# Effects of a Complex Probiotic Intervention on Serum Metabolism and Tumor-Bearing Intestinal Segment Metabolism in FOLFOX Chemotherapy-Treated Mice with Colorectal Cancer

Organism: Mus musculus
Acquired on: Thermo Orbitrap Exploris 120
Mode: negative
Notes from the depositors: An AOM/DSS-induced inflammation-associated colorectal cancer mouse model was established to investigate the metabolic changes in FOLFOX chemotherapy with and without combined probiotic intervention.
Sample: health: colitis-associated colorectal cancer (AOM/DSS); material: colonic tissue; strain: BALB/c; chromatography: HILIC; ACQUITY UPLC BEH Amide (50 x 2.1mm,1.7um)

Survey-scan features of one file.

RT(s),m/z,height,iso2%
184,709.751,2.3e5,-
184,219.098,1.9e5,-
184,610.783,1.7e5,-
184,809.711,1.7e5,-
184,646.796,1.6e5,-
184,678.747,1.5e5,-
184,760.728,1.4e5,-
184,859.694,1.3e5,-
184,988.672,1.3e5,-
184,494.852,1.2e5,-
184,202.938,1.2e5,-
184,1028.605,1.1e5,-
184,608.799,1.1e5,-
184,827.697,1.0e5,-
184,727.738,1.0e5,-
184,677.756,9.6e4,-
184,155.020,9.3e5,-
184,628.767,4.3e5,37
184,726.744,2.7e5,-
184,728.730,2.2e5,-
184,592.811,2.2e5,-
184,679.740,1.7e5,-
184,729.719,1.7e5,-
184,928.649,1.5e5,-
184,661.757,1.4e5,-
184,710.744,1.4e5,-
184,890.695,1.3e5,-
184,778.711,1.2e5,-
184,779.701,1.1e5,-
184,761.717,1.0e5,-
184,878.667,9.7e4,-
184,860.684,9.2e4,-
184,396.875,9.2e4,-
184,780.695,9.0e4,-
184,140.970,8.9e4,-
185,158.970,7.5e5,-
185,546.822,5.2e5,47
185,590.810,4.7e5,-
185,114.980,4.7e5,-
185,72.993,4.0e5,-
